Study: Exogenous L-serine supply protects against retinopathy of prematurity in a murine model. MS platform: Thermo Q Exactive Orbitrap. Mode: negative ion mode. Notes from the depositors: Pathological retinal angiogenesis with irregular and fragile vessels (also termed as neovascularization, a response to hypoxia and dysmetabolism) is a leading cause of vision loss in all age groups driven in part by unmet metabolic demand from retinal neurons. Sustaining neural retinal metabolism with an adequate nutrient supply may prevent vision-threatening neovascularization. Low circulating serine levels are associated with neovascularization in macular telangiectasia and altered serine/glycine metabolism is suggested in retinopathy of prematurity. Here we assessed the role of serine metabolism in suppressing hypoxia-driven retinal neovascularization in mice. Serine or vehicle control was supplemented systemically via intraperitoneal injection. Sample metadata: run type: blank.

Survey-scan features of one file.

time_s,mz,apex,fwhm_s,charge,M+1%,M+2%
5,344.978,2.8e4,4,-,-,-
7,330.998,3.2e4,8,-,-,-
7,94.995,2.8e4,13,-,-,-
7,118.028,2.0e4,6,-,-,-
7,132.928,1.4e4,10,-,-,-
9,94.963,2.8e4,9,-,-,-
9,234.931,2.2e4,13,-,-,-
9,158.125,1.8e4,10,-,-,-
9,210.912,8.9e3,13,-,-,-
9,99.027,7.5e3,10,-,-,-
9,143.081,6.0e3,8,-,-,-
10,94.996,2.9e4,18,-,-,-
10,212.833,2.5e4,38,-,-,-
10,207.011,1.9e4,39,-,-,-
10,233.923,1.4e4,11,-,-,-
10,293.178,1.4e4,14,-,-,-
10,119.039,7.9e3,9,-,-,-
12,214.831,2.2e4,57,-,-,-
12,139.006,1.5e4,50,-,-,-
12,235.952,1.2e4,9,-,-,-
12,203.833,1.2e4,6,-,-,-
12,283.350,1.0e4,17,-,-,-
13,150.996,1.5e4,39,-,-,-
13,197.992,9.3e3,7,-,-,-
13,228.204,8.9e3,12,-,-,-
15,313.174,1.5e4,9,-,-,-
17,76.003,2.0e4,19,-,-,-
19,135.944,1.6e4,27,-,-,-
19,92.013,1.1e4,11,-,-,-
19,258.110,8.3e3,12,-,-,-
20,76.987,3.4e4,11,-,-,-
20,135.018,2.7e4,105,-,-,-
20,221.029,1.6e4,26,-,-,-
20,120.031,1.3e4,16,-,-,-
20,574.934,1.2e4,9,-,-,-
20,146.047,1.1e4,16,-,-,-
20,285.109,8.6e3,11,-,-,-
21,211.080,1.6e4,12,-,-,-
21,188.064,1.3e4,16,-,-,-
21,294.110,1.2e4,12,-,-,-
21,171.030,1.2e4,9,-,-,-
21,115.013,1.2e4,11,-,-,-
21,132.083,1.2e4,24,-,-,-
21,109.060,1.1e4,30,-,-,-
21,132.029,9.9e3,22,-,-,-
21,203.104,9.9e3,11,-,-,-
23,106.047,2.5e4,18,-,-,-
23,125.054,1.3e4,21,-,-,-
23,173.057,1.2e4,8,-,-,-
23,109.018,1.1e4,11,-,-,-
24,214.091,2.2e4,15,-,-,-
24,189.040,1.9e4,17,-,-,-
24,250.083,1.6e4,7,-,-,-
24,117.927,1.5e4,29,-,-,-
24,184.069,1.3e4,11,-,-,-
24,258.098,1.2e4,12,-,-,-
25,178.097,1.1e4,22,-,-,-
25,204.933,9.2e3,16,-,-,-
27,255.158,9.8e3,21,-,-,-
28,186.085,1.4e4,9,-,-,-
29,213.096,8.9e3,12,-,-,-
31,513.163,3.0e4,37,-,-,-
31,183.030,1.2e4,25,-,-,-
32,313.174,1.8e4,22,-,-,-
32,127.896,1.5e4,17,-,-,-
32,134.865,1.1e4,7,-,-,-
35,78.385,2.4e4,41,-,-,-
35,471.117,1.4e4,9,-,-,-
35,157.315,1.4e4,41,-,-,-
35,187.217,1.3e4,10,-,-,-
35,78.354,1.3e4,25,-,-,-
35,69.891,1.3e4,17,-,-,-
35,89.816,1.1e4,15,-,-,-
35,175.080,1.1e4,16,-,-,-
35,122.047,1.1e4,12,-,-,-
35,83.399,1.0e4,9,-,-,-
36,155.945,2.9e4,61,-,-,-
36,88.489,2.1e4,46,-,-,-
36,83.043,1.3e4,17,-,-,-
37,84.709,2.6e4,17,-,-,-
37,238.108,1.6e4,7,-,-,-
37,684.222,1.2e4,9,-,-,-
37,247.094,1.2e4,9,-,-,-
37,196.970,1.2e4,9,-,-,-
38,72.992,2.9e4,8,-,-,-
38,96.019,2.5e4,34,-,-,-
38,221.922,2.2e4,29,-,-,-
38,132.028,1.6e4,21,-,-,-
38,180.040,1.6e4,17,-,-,-
38,574.935,1.6e4,9,-,-,-
38,827.904,1.3e4,9,-,-,-
38,176.928,1.2e4,16,-,-,-
38,194.056,1.0e4,8,-,-,-
40,208.061,2.6e4,30,-,-,-
40,175.097,2.6e4,60,-,-,-
40,239.067,1.6e4,21,-,-,-
40,166.097,1.3e4,24,-,-,-
41,85.039,1.7e4,32,-,-,-
41,139.069,1.2e4,25,-,-,-
41,101.034,1.2e4,7,-,-,-
